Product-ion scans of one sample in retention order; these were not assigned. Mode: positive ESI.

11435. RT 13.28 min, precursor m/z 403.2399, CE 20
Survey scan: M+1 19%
65.9595 29.1%;
68.9724 11.4%;
69.0141 11.4%;
86.0815 11.4%;
94.9981 11.4%;
103.8922 11.4%;
120.1110 22.8%;
165.1365 11.4%;
184.0693 20.3%;
196.9763 53.2%;
205.9823 46.8%;
262.2480 46.8%;
264.2644 29.1%;
269.8722 11.4%;
283.1890 13.9%;
335.1552 45.6%;
343.1907 34.2%;
403.2397 100.0%

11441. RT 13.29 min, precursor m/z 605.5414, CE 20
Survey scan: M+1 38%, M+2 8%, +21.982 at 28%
58.0717 88.6%;
116.9031 12.9%;
117.9761 12.9%;
126.0517 100.0%;
126.1045 12.9%;
137.1118 12.9%;
150.9415 12.9%;
164.9181 50.0%;
219.1573 12.9%;
257.0309 12.9%;
267.2610 48.6%;
272.8289 12.9%;
359.2160 28.6%;
404.2227 54.3%;
490.1445 65.7%;
509.3734 45.7%;
603.5157 67.1%;
605.5453 90.0%

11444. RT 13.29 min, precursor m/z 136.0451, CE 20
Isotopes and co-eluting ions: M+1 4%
45.2688 100.0%;
50.0591 100.0%;
94.0278 100.0%;
122.0533 100.0%

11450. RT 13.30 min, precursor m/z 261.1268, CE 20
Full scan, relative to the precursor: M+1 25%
74.9538 41.3%;
115.9804 11.2%;
161.0120 32.5%;
180.9448 11.2%;
210.1996 11.2%;
216.9085 11.2%;
225.0529 11.2%;
247.7823 11.2%;
261.1261 100.0%

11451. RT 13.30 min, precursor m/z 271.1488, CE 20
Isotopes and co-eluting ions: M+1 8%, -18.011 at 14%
40.9604 95.5%;
55.0262 68.2%;
55.9439 45.5%;
57.0330 100.0%;
70.9800 13.6%;
145.0982 80.3%;
230.8309 13.6%;
236.0298 13.6%;
241.1571 13.6%;
250.2775 13.6%

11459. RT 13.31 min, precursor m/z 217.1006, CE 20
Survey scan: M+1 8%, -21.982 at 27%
114.9401 31.0%;
163.0022 100.0%;
163.8142 31.0%;
202.2528 31.0%;
212.8490 31.0%

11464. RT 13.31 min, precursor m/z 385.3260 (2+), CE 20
43.0526 32.4%;
44.4540 6.2%;
57.0676 37.9%;
64.7890 6.2%;
69.9758 6.2%;
70.7788 6.2%;
103.0800 6.2%;
124.9966 29.0%;
137.2995 6.2%;
150.1316 28.3%;
184.0716 100.0%;
236.2297 23.4%;
263.2537 16.6%;
264.2631 15.9%;
331.2122 12.4%;
367.2615 18.6%;
387.2306 23.4%;
573.7706 6.9%

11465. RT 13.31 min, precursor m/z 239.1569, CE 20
45.0325 100.0%;
151.1080 7.9%;
182.9671 8.9%

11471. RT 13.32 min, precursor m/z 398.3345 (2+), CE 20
43.0537 26.2%;
45.0331 58.1%;
46.0645 28.6%;
53.0357 40.0%;
57.0693 78.6%;
60.0428 16.7%;
71.0716 28.6%;
93.0671 17.1%;
123.0432 17.1%;
137.1296 19.5%;
175.1466 30.5%;
184.0693 78.1%;
262.2508 30.5%;
263.2538 20.0%;
318.1022 100.0%;
321.1198 19.5%;
339.2162 19.0%;
340.3435 17.6%

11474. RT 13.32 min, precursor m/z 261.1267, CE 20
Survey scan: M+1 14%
51.9017 13.4%;
53.0377 100.0%;
56.0559 85.1%;
56.9419 46.3%;
61.0800 13.4%;
63.0824 13.4%;
68.9489 13.4%;
129.1139 13.4%;
142.8952 13.4%;
148.9894 52.2%;
175.0045 56.7%;
177.0865 58.2%;
201.1947 13.4%;
261.1288 71.6%

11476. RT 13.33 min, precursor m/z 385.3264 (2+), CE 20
40.5530 13.8%;
43.0536 75.4%;
45.0330 76.9%;
59.0313 13.8%;
59.1183 13.8%;
68.4850 13.8%;
69.0692 83.1%;
81.0690 90.8%;
134.0575 41.5%;
155.1726 98.4%;
184.0682 67.7%;
209.1167 66.2%;
236.2365 46.1%;
238.0793 56.9%;
253.0599 50.8%;
262.2500 100.0%;
264.2647 63.1%;
318.1829 30.8%

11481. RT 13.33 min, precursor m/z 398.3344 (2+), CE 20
41.0379 15.8%;
43.0155 17.5%;
43.0542 29.2%;
45.0323 100.0%;
57.0690 57.7%;
61.0382 62.9%;
71.0845 27.1%;
73.0256 18.6%;
81.0704 15.5%;
133.0840 15.1%;
183.0997 16.8%;
184.0703 36.1%;
262.2480 32.3%;
264.2655 17.5%;
275.1961 14.4%;
291.2259 14.8%;
318.1012 19.2%;
319.1081 14.8%

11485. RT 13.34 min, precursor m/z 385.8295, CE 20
53.9298 9.0%;
75.0993 9.0%;
117.0661 60.0%;
124.0654 9.0%;
134.1210 9.0%;
171.0560 33.0%;
184.0691 100.0%;
184.9801 18.0%;
194.0582 9.0%;
201.9668 9.0%;
267.0806 9.0%;
285.8947 9.0%;
307.6742 9.0%;
309.1644 35.0%;
322.1772 33.0%;
328.6841 9.0%;
369.3825 35.0%;
370.3073 9.0%

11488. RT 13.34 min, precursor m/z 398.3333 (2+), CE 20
45.0331 79.7%;
57.0687 39.8%;
69.0693 46.9%;
71.0885 34.4%;
73.0270 47.7%;
86.0918 44.5%;
122.0344 38.3%;
125.0004 27.3%;
184.0683 80.5%;
205.1917 28.1%;
250.2472 31.2%;
264.2636 96.1%;
279.1870 28.1%;
318.1042 100.0%;
319.1074 56.2%;
333.2383 28.1%;
339.1181 46.9%;
402.2691 25.0%

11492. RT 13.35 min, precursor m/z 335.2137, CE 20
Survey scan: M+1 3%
55.9358 72.6%;
87.9022 17.7%;
103.9467 17.7%;
131.0460 82.4%;
163.9088 17.7%;
178.9966 92.1%;
191.8620 70.6%;
195.8885 17.7%;
204.1056 88.2%;
223.1189 17.7%;
230.9575 17.7%;
231.1367 68.6%;
247.1944 96.1%;
272.3307 17.7%;
291.0740 54.9%;
304.7918 19.6%;
331.8725 100.0%

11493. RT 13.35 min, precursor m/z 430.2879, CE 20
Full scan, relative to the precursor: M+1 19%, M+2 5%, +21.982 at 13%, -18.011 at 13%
40.9692 56.7%;
64.0410 15.0%;
104.0108 15.0%;
109.0815 83.3%;
149.1298 100.0%;
157.9904 30.0%;
183.1139 78.3%;
185.9538 15.0%;
193.0439 55.0%;
309.2566 63.3%;
311.2879 53.3%;
316.0368 15.0%;
321.2164 58.3%;
331.9291 15.0%;
349.2098 85.0%;
356.2612 45.0%;
370.1740 95.0%;
413.7649 91.7%

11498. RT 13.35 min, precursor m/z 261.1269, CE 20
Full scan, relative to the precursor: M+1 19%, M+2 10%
50.9437 16.7%;
58.0812 16.7%;
63.0087 16.7%;
78.0535 16.7%;
118.9649 16.7%;
145.8412 16.7%;
154.9064 16.7%;
159.9646 100.0%;
193.8481 16.7%;
196.9238 16.7%;
206.1382 16.7%;
212.9957 16.7%;
215.1343 16.7%

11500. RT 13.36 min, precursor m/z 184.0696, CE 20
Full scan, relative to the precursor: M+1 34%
40.1676 100.0%;
51.3123 100.0%;
59.1062 100.0%;
75.4320 100.0%;
79.2578 100.0%;
82.9791 100.0%;
84.0896 100.0%;
91.7541 100.0%;
138.3624 100.0%;
154.6073 100.0%;
158.6376 100.0%;
167.5488 100.0%;
174.5207 100.0%

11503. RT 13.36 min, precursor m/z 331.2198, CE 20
43.0164 60.2%;
44.0733 9.7%;
64.0510 9.7%;
84.0474 45.2%;
86.9734 9.7%;
88.1027 9.7%;
100.0279 9.7%;
109.0461 51.6%;
113.9313 9.7%;
129.0818 66.7%;
152.0829 9.7%;
199.1289 11.8%;
205.1561 49.5%;
213.0527 34.4%;
217.1834 46.2%;
230.7903 9.7%;
296.2224 37.6%;
331.2185 100.0%

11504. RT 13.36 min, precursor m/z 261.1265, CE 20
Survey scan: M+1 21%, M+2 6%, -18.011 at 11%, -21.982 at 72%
73.9285 17.9%;
95.0731 8.1%;
166.1317 7.3%;
172.1889 17.1%;
184.0320 7.3%;
191.1421 23.6%;
261.1283 100.0%

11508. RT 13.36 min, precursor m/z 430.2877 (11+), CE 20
57.0701 55.6%;
57.0792 49.4%;
59.0726 59.3%;
88.0378 59.3%;
105.0681 100.0%;
142.9365 49.4%;
151.1462 50.6%;
170.1015 62.9%;
171.1113 56.8%;
184.0708 43.2%;
184.1216 50.6%;
227.1759 50.6%;
246.8607 46.9%;
340.1548 50.6%;
358.1595 48.1%;
430.2870 62.9%;
467.3016 42.0%;
478.3227 44.4%

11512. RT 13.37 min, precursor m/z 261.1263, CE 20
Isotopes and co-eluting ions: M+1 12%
55.0530 85.1%;
71.9166 13.4%;
142.9330 100.0%;
212.0426 13.4%;
240.7960 13.4%;
259.1519 13.4%

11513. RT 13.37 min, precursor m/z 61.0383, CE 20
43.2167 100.0%;
46.2212 100.0%

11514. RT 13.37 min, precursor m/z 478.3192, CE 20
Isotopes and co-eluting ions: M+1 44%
52.9738 17.3%;
77.0514 17.3%;
123.0730 17.3%;
137.0492 17.3%;
171.2144 17.3%;
194.0229 51.9%;
194.1083 100.0%;
220.2499 17.3%;
225.1284 17.3%;
231.2634 17.3%;
308.8360 17.3%;
324.6617 17.3%;
336.9560 38.5%;
337.2741 94.2%;
341.2892 17.3%;
345.3955 17.3%;
348.1784 48.1%;
378.1981 84.6%

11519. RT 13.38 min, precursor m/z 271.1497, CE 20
43.0558 100.0%;
45.0352 70.4%;
48.2956 12.7%;
54.9410 12.7%;
58.0633 66.2%;
61.7179 12.7%;
64.1718 12.7%;
70.0021 12.7%;
70.7696 12.7%;
70.8119 12.7%;
75.8174 12.7%;
81.2884 12.7%;
85.9911 12.7%;
103.4825 12.7%;
108.1679 12.7%;
137.0819 62.0%;
165.0213 84.5%;
255.2469 47.9%

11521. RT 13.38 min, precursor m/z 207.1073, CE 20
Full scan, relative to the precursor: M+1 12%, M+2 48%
49.0676 11.8%;
50.9549 11.8%;
53.0025 100.0%;
62.0146 11.8%;
91.0418 11.8%;
96.0904 11.8%;
150.0584 11.8%;
173.0294 51.3%;
182.8016 11.8%;
192.1624 11.8%;
204.8540 11.8%

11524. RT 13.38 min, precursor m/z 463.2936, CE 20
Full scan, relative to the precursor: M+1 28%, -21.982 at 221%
43.0537 100.0%;
174.2052 12.7%;
184.0685 56.3%;
200.1658 25.3%;
212.0465 46.5%;
212.8490 12.7%;
221.2775 12.7%;
252.1358 12.7%;
268.0525 49.3%;
277.7995 12.7%;
379.1368 46.5%;
410.0651 52.1%;
420.0405 26.8%;
426.7919 15.5%;
442.8082 40.8%;
447.2645 29.6%;
453.9934 12.7%;
463.2895 77.4%

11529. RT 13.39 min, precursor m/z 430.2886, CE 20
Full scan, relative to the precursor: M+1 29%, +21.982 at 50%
56.0557 12.2%;
58.9541 12.2%;
90.9746 47.3%;
107.0817 59.5%;
133.0981 37.8%;
139.0139 12.2%;
148.0016 56.7%;
163.0121 27.0%;
163.1454 39.2%;
186.9904 12.2%;
206.9514 12.2%;
311.2901 100.0%;
321.2033 21.6%;
324.1111 27.0%;
340.2683 54.1%;
355.2527 68.9%;
372.7719 14.9%;
397.1507 52.7%

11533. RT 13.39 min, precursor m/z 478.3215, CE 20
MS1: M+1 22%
56.9797 9.4%;
161.1058 9.4%;
163.0141 41.7%;
173.0187 30.2%;
175.8688 9.4%;
189.1156 9.4%;
240.0941 51.0%;
256.8752 44.8%;
278.9276 32.3%;
313.2044 9.4%;
321.7682 9.4%;
323.8268 9.4%;
328.2227 9.4%;
337.2683 100.0%;
339.2832 38.5%;
341.3036 32.3%;
395.0458 18.8%;
410.3166 31.2%

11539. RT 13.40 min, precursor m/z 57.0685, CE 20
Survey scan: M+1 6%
41.6493 100.0%;
42.1029 100.0%;
42.5467 100.0%

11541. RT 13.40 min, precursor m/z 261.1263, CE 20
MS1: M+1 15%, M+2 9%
47.9881 12.0%;
57.0666 100.0%;
68.9329 73.3%;
118.9684 12.0%;
130.9417 50.7%;
139.1752 12.0%;
144.9559 37.3%;
205.8450 12.0%;
237.9724 56.0%;
261.1243 81.3%

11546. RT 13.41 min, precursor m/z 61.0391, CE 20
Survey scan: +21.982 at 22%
45.7204 100.0%

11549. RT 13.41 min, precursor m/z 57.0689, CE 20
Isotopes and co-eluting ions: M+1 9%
42.2990 100.0%;
43.1620 100.0%;
52.2078 100.0%

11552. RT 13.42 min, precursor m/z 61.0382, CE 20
44.7647 100.0%;
48.4115 90.0%;
54.8665 90.0%;
57.9328 90.0%

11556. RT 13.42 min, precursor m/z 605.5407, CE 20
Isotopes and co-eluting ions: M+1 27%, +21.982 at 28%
66.9717 16.7%;
79.9140 16.7%;
83.0407 16.7%;
95.0835 53.7%;
97.0495 16.7%;
97.0991 83.3%;
115.0615 16.7%;
115.9737 16.7%;
151.0378 61.1%;
163.1454 100.0%;
335.8745 64.8%;
379.0663 66.7%;
494.7408 46.3%;
533.7800 18.5%;
549.4127 62.9%;
551.3269 53.7%;
603.5410 24.1%;
605.5392 74.1%

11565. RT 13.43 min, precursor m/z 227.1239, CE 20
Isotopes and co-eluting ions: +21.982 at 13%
40.9222 17.3%;
51.0222 100.0%;
100.8833 17.3%;
162.1768 17.3%;
204.1482 17.3%;
204.7820 17.3%

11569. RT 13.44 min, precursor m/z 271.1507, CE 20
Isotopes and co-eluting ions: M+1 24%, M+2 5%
45.0335 93.6%;
56.9641 74.5%;
106.0597 19.2%;
146.1108 19.2%;
178.0767 19.2%;
209.1158 68.1%;
209.1312 21.3%;
225.0693 100.0%;
229.9840 19.2%;
230.1364 63.8%;
243.2901 19.2%;
254.2442 93.6%;
257.9389 19.2%

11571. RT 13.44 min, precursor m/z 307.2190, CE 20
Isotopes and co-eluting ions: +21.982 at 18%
59.0496 100.0%;
76.9479 14.5%;
110.1384 14.5%;
123.1619 14.5%;
159.1824 14.5%;
178.7948 14.5%;
210.7674 14.5%;
225.0529 14.5%;
294.6832 14.5%;
307.2221 59.7%

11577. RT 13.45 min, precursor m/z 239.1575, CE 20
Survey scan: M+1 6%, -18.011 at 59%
44.0115 54.8%;
45.0339 100.0%;
74.9006 8.7%;
89.0568 45.2%;
95.8948 8.7%;
122.0725 26.0%;
143.0400 26.9%;
144.9466 8.7%;
163.8464 8.7%;
167.2031 8.7%

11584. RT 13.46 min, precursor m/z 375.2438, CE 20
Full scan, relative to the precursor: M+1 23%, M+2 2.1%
43.0545 10.0%;
119.0027 1.4%;
126.1468 1.4%;
146.9651 1.4%;
179.9698 5.0%;
183.8316 1.4%;
188.0623 1.4%;
196.0294 8.3%;
199.2354 1.4%;
237.0111 1.4%;
243.2503 6.2%;
247.2877 1.4%;
249.1052 7.6%;
296.1241 18.8%;
299.2339 5.4%;
375.2448 100.0%

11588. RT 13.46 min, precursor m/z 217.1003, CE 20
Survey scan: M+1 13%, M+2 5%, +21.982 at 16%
70.9627 22.5%;
75.9954 22.5%;
145.9019 22.5%;
147.8792 22.5%;
149.0359 22.5%;
183.8422 22.5%;
217.1004 100.0%

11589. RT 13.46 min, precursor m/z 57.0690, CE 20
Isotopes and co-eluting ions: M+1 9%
41.7345 100.0%;
42.7160 100.0%;
45.5993 100.0%;
48.1886 100.0%

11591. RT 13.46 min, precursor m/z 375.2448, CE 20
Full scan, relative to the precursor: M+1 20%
109.0639 7.9%;
170.9618 7.1%;
175.1045 7.5%;
261.2202 6.6%;
279.0998 6.4%;
296.1220 44.7%;
296.1387 6.1%;
297.1241 4.1%;
297.1388 4.6%;
339.2274 5.4%;
353.0939 5.7%;
375.2433 100.0%

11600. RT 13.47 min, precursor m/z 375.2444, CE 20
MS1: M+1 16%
84.0159 7.0%;
257.9763 9.0%;
296.1206 67.5%;
326.3322 16.3%;
343.1818 8.0%;
375.2449 100.0%

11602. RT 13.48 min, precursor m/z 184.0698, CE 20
50.5082 17.0%;
53.0381 100.0%;
54.6571 17.0%;
104.7993 17.0%;
107.4971 18.9%;
109.1066 17.0%;
111.8339 17.0%;
122.3887 17.0%;
122.5017 18.9%;
135.5811 17.0%;
146.6318 17.0%;
179.5564 17.0%

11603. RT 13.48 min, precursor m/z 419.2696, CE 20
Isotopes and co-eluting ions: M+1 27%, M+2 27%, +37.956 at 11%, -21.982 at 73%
57.0695 58.2%;
93.9836 5.1%;
142.9553 5.1%;
156.9766 24.3%;
168.9187 5.1%;
200.0990 23.2%;
222.9452 5.1%;
264.2654 11.9%;
269.9858 5.1%;
277.1031 5.1%;
283.9315 5.1%;
311.2902 23.2%;
336.2902 5.1%;
358.1652 26.0%;
382.7379 5.1%;
396.7312 5.1%;
411.8268 18.6%;
419.2697 100.0%

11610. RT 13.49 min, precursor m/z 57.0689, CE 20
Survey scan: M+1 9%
56.9646 100.0%

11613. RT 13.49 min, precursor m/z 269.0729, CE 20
57.0697 76.2%;
114.1293 21.4%;
135.0107 21.4%;
210.9432 100.0%;
243.1137 21.4%;
262.0546 21.4%

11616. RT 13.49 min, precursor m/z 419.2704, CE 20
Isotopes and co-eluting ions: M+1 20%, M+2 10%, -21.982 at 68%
46.0014 3.3%;
73.9974 3.3%;
81.0668 7.6%;
86.1194 3.3%;
97.0898 3.3%;
129.9170 3.3%;
140.8415 3.3%;
144.0565 15.6%;
144.8388 3.3%;
175.9855 3.3%;
216.9200 13.8%;
225.1826 3.3%;
261.2153 18.5%;
293.1307 11.6%;
360.8501 6.5%;
361.1898 15.2%;
378.0778 12.7%;
419.2673 100.0%

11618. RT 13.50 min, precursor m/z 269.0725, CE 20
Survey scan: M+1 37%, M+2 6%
125.9880 15.5%;
179.1354 15.5%;
211.1993 100.0%;
262.0749 15.5%

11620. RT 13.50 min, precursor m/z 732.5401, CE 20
125.0002 16.7%;
144.0644 11.0%;
166.0589 6.6%;
184.0704 100.0%;
185.0738 7.5%;
186.0762 7.9%;
204.0836 27.5%;
264.2680 7.9%;
266.9599 7.0%;
274.0875 11.9%;
282.2701 10.6%;
407.0761 7.7%;
551.5029 10.1%;
613.0094 8.8%;
613.5997 7.7%;
616.4843 7.0%;
670.2045 8.4%;
732.5423 30.8%

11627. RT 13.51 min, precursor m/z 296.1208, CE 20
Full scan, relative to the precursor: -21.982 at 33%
145.9778 23.7%;
150.1971 23.7%;
177.8735 44.7%;
208.1159 81.6%;
245.9450 23.7%;
247.0703 23.7%;
251.1711 100.0%;
267.1474 23.7%;
277.0351 23.7%;
278.2502 23.7%

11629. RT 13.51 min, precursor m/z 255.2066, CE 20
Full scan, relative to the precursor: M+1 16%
55.0534 30.0%;
68.0567 100.0%;
86.8649 22.5%;
121.0998 92.4%;
131.0839 80.0%;
131.1668 22.5%;
137.8304 22.5%;
183.9829 22.5%;
189.7862 22.5%;
243.8813 22.5%

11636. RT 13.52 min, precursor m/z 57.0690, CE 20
56.6764 100.0%

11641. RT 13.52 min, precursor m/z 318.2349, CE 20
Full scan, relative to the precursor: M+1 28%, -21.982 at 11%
76.9603 16.7%;
113.0238 16.7%;
119.0868 100.0%;
143.0756 16.7%;
184.1002 16.7%;
190.1848 18.5%;
192.9497 16.7%;
207.1122 33.3%;
221.8951 16.7%;
228.2141 18.5%;
316.3331 16.7%;
318.2315 40.7%

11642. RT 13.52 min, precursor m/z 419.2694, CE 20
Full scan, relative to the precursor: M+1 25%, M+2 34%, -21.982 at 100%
55.0519 12.8%;
126.1292 2.0%;
128.9867 7.3%;
180.8603 2.0%;
200.0946 6.6%;
248.1585 2.0%;
316.1346 2.0%;
321.1223 9.9%;
325.1831 5.7%;
337.1637 8.2%;
359.2043 8.2%;
362.2227 8.2%;
405.6528 2.0%;
419.2695 100.0%

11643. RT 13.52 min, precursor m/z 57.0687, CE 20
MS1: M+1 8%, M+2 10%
42.0438 100.0%;
43.2529 100.0%

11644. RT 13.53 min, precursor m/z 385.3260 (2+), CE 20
40.7755 12.0%;
55.0539 54.7%;
57.0690 76.0%;
62.5654 12.0%;
66.6826 12.0%;
69.5400 12.0%;
70.2970 12.0%;
71.0844 97.3%;
82.0627 62.6%;
121.4048 12.0%;
124.9953 40.0%;
132.2744 12.0%;
137.1313 74.7%;
181.1565 53.3%;
184.0692 100.0%;
262.2525 34.7%;
264.2648 68.0%;
682.0518 13.3%

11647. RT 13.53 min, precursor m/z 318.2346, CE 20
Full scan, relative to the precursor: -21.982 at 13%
72.0019 3.2%;
92.9867 3.2%;
110.1036 20.0%;
136.0468 9.3%;
146.9365 3.2%;
157.0960 6.4%;
198.8207 3.2%;
202.1191 9.3%;
224.2237 3.2%;
230.0603 3.2%;
265.7517 3.2%;
280.0780 3.2%;
296.9323 3.2%;
297.9732 3.2%;
318.2346 100.0%

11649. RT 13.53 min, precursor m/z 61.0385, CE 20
46.9873 100.0%;
50.0190 100.0%;
59.0012 100.0%

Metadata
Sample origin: Homo sapiens
Instrument: Bruker TIMS tof MS
Preparation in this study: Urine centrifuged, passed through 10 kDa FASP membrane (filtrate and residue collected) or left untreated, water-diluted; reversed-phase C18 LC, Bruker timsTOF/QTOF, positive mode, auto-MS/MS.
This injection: extract: untreated raw urine; material: urine; chromatography: Reversed phase; Bruker Intensity Solo 1.8 C18-2 (2.1 × 100 mm 1.8 μm 90 Å); sample source: Urine; factor: Metabolite peak Area
Project: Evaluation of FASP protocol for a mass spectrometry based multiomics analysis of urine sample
